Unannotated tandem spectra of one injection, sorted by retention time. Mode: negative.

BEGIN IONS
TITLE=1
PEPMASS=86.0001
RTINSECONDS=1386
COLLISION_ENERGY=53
86.000 100
51.486 24
69.294 23
71.383 22
67.515 22
END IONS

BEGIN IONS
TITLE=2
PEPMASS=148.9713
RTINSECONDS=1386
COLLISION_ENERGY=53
63.993 100
61.989 86
91.991 57
65.945 22
122.025 21
54.058 19
END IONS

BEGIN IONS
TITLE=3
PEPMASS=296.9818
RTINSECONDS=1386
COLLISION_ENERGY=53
68.996 100
214.915 18
112.987 18
235.537 16
117.734 16
62.759 12
END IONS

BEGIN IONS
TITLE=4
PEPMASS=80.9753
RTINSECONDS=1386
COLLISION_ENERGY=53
67.256 100
51.446 87
51.009 83
51.468 77
END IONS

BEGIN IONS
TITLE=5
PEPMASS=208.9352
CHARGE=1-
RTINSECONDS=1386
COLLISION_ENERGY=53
68.996 100
61.988 84
114.457 27
59.961 26
53.469 24
56.511 23
58.618 21
END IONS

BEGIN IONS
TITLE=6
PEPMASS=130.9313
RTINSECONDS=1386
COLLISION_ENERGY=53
61.988 100
91.990 60
96.536 46
86.941 43
93.600 39
76.476 38
111.415 36
57.609 33
57.305 32
50.470 28
END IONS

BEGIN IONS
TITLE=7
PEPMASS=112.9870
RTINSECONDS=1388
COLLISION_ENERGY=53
68.996 100
112.987 4
END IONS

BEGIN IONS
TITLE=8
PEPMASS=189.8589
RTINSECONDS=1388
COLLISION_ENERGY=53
61.988 100
143.867 56
161.877 37
91.991 7
189.859 5
169.850 3
152.057 3
95.956 3
END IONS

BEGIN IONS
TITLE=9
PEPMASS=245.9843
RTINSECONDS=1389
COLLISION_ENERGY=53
61.988 100
68.996 2
END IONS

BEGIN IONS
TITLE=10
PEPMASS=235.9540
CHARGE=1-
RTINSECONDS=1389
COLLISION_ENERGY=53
61.988 100
195.062 2
91.992 2
107.005 2
199.869 2
END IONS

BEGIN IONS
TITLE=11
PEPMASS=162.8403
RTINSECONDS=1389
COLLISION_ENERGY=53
61.988 100
162.840 87
118.994 22
107.217 15
113.291 13
65.372 12
END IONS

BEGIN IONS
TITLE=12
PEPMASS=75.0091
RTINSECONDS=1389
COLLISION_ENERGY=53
75.009 100
53.051 6
54.589 6
END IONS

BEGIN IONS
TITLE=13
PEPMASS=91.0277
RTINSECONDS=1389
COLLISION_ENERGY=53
50.950 100
51.603 92
END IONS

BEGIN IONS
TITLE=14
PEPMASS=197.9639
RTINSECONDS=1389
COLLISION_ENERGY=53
61.988 100
68.996 23
91.992 5
103.978 4
END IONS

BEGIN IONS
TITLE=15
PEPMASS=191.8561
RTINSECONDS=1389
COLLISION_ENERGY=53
61.988 100
145.863 27
163.874 16
91.991 13
136.968 8
157.206 7
63.992 7
169.181 7
END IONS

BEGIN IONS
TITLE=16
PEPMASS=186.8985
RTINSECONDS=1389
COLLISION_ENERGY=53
61.988 100
122.896 41
91.990 15
122.639 8
120.733 8
69.321 8
70.388 8
59.137 7
END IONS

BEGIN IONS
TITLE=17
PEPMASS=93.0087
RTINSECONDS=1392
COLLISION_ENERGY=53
65.015 100
74.880 74
68.892 68
END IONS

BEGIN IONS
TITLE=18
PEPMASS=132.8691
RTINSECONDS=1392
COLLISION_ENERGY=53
132.869 100
68.996 42
91.993 9
112.987 8
56.988 5
59.092 4
END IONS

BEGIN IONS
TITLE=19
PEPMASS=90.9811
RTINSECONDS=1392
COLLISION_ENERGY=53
66.098 100
86.070 97
50.584 89
51.016 86
END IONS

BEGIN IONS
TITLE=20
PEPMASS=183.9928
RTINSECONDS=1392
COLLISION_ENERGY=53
68.996 100
69.999 42
113.990 21
93.080 7
END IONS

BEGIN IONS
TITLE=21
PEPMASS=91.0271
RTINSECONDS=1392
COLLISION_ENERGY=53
58.958 100
77.358 99
59.985 81
53.646 77
END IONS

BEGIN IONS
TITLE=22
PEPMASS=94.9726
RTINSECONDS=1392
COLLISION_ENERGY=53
91.992 100
81.956 91
61.035 87
END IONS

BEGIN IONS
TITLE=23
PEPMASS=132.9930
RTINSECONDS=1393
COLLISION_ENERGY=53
68.996 100
112.988 15
91.990 14
101.080 13
85.896 13
64.943 12
END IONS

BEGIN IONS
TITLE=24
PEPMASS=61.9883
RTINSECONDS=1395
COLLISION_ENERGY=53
61.988 100
END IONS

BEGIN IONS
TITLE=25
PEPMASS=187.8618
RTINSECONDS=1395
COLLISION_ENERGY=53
61.988 100
141.870 44
159.880 38
187.862 4
END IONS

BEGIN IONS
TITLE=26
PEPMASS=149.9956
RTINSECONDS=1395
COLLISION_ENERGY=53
62.977 100
66.402 92
139.196 87
55.801 84
53.632 79
END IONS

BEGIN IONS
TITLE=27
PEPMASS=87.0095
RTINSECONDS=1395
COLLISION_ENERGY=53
87.009 100
83.465 46
71.618 44
74.920 42
53.333 37
END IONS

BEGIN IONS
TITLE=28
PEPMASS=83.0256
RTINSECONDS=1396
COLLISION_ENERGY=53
83.026 100
65.308 9
50.841 8
56.866 8
END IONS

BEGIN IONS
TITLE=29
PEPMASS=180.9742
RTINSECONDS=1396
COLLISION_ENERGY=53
92.921 100
68.996 54
91.989 52
79.104 48
83.026 45
95.889 45
120.015 44
78.899 42
56.057 39
END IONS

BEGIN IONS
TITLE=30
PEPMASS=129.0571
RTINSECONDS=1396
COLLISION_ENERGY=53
84.944 100
61.989 12
91.993 9
65.017 8
END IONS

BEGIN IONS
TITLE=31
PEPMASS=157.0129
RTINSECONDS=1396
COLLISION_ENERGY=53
89.025 100
91.989 42
91.994 41
53.071 28
END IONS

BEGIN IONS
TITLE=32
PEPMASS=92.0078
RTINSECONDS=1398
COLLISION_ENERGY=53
52.895 100
83.957 94
68.060 93
74.903 90
64.005 90
69.058 89
65.973 87
66.962 85
52.067 83
67.034 80
52.082 80
50.951 65
END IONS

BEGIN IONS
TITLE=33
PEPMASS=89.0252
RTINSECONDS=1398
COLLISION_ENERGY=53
89.025 100
71.014 5
74.249 5
END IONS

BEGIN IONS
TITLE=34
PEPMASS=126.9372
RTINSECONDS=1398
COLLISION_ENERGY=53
82.947 100
123.177 7
100.797 6
106.560 5
78.886 5
END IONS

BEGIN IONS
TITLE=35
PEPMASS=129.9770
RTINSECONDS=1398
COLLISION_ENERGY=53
61.988 100
END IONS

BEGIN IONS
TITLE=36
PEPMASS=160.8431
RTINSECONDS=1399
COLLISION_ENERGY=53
160.843 100
101.892 18
END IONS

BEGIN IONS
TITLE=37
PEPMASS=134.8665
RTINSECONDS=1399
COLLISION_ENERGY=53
134.867 100
91.989 11
108.937 7
58.080 5
66.896 5
END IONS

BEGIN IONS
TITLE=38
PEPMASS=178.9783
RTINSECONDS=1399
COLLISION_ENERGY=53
84.991 100
91.990 15
96.966 9
64.976 8
62.946 8
END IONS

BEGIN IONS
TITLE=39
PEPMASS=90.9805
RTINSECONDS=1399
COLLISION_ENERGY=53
71.842 100
53.585 93
60.740 92
58.590 88
60.840 88
72.753 87
54.259 82
END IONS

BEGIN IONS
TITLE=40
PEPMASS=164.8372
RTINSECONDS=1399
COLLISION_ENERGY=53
164.838 100
78.960 81
91.992 57
96.961 54
END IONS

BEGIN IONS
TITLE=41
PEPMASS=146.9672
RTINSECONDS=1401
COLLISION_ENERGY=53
61.988 100
END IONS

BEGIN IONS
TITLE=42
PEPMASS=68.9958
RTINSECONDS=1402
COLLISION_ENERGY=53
60.251 100
51.360 92
END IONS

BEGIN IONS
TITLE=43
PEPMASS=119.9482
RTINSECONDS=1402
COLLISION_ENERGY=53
61.988 100
91.989 6
55.314 5
53.568 5
91.995 5
59.553 4
57.730 4
END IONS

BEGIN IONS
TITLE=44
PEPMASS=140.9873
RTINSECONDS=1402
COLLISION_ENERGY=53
91.992 100
75.930 46
136.159 45
99.899 43
END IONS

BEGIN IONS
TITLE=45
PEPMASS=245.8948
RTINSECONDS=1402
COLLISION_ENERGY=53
61.988 100
END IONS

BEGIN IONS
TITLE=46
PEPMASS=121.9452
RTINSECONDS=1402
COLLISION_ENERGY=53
61.988 100
94.031 39
66.036 18
91.991 16
96.004 15
80.064 15
65.027 14
80.002 14
50.922 14
50.024 14
59.914 13
END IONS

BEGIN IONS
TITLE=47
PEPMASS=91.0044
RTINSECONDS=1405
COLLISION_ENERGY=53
83.816 100
53.154 87
77.967 80
67.804 69
END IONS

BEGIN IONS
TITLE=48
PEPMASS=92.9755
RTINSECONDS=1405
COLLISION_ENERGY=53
65.015 100
60.941 63
END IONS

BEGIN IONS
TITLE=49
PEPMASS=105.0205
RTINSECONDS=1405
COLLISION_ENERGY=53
59.014 100
58.004 11
66.786 11
54.339 11
63.234 10
51.902 10
END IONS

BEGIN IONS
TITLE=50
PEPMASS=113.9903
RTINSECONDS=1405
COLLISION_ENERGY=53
68.996 100
69.999 75
109.776 26
54.314 26
89.793 26
99.273 24
82.948 23
52.491 21
END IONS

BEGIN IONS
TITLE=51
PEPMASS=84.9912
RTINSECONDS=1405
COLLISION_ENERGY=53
84.991 100
65.883 19
58.781 18
56.435 18
57.160 18
52.556 17
END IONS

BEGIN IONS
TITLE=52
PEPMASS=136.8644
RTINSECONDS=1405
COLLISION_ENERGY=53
136.864 100
93.035 47
91.989 18
91.994 18
68.973 13
END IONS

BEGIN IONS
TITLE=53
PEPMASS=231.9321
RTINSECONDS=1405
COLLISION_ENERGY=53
61.988 100
91.990 12
195.006 11
181.172 11
133.031 8
END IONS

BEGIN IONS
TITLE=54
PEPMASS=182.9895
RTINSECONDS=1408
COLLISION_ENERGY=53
68.996 100
112.987 27
END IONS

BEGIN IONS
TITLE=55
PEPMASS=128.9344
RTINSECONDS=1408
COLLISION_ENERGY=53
84.944 100
91.991 10
113.345 8
61.748 7
114.389 7
END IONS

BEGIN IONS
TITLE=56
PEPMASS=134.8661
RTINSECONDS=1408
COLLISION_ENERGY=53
134.867 100
56.547 5
89.025 5
96.269 5
105.875 5
53.270 5
57.265 4
END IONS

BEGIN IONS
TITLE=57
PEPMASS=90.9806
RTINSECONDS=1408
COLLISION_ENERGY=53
59.596 100
END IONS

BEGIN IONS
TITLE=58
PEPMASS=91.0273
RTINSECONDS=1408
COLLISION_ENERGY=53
61.779 100
78.158 94
63.155 93
END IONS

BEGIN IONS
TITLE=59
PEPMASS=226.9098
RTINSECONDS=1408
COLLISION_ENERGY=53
61.988 100
89.927 54
90.935 44
91.993 14
58.962 10
56.007 9
54.051 8
63.091 8
END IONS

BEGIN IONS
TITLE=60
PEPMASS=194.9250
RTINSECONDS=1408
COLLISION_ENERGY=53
92.930 100
54.301 56
185.201 52
65.065 52
50.663 49
END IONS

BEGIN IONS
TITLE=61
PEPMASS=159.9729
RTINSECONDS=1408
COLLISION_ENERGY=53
61.988 100
141.869 7
60.933 5
73.073 5
76.065 4
END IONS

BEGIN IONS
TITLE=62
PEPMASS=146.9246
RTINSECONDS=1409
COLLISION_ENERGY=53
61.988 100
END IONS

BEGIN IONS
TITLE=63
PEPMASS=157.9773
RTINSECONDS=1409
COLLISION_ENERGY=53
61.988 100
91.991 10
60.528 5
58.789 5
END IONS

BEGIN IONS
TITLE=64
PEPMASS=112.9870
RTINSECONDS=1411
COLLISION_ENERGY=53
68.996 100
112.987 4
END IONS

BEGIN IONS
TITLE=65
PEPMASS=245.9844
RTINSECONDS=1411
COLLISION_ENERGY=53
61.988 100
END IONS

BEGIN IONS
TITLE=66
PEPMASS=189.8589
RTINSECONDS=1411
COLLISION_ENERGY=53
61.988 100
143.866 49
161.877 42
91.992 12
189.859 8
100.987 5
END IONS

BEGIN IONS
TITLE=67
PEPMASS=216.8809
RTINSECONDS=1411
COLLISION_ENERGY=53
61.988 100
124.893 51
188.896 10
91.993 6
136.916 3
65.917 3
END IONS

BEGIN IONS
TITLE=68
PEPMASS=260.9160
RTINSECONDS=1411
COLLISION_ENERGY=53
91.991 100
89.927 95
136.120 64
90.934 63
209.944 54
108.900 50
END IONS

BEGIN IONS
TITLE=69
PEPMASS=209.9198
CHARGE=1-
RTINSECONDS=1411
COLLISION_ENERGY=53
89.927 100
61.988 91
192.603 15
166.174 13
104.261 13
113.603 12
115.654 12
END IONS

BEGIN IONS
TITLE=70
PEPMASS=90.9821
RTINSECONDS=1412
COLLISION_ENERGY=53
79.847 100
78.134 99
82.255 98
76.438 90
56.074 84
57.732 82
56.583 76
END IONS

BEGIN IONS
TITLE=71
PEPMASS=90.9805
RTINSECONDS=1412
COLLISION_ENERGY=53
83.132 100
72.921 97
END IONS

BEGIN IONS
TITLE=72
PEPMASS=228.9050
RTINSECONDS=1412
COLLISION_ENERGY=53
68.996 100
112.987 28
182.990 8
END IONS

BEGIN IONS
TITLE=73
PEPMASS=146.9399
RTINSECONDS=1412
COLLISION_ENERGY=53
61.988 100
END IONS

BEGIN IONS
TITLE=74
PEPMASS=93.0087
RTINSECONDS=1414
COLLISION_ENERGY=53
65.015 100
57.013 87
55.940 85
END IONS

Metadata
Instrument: Thermo Q Exactive Orbitrap
Run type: blank
Data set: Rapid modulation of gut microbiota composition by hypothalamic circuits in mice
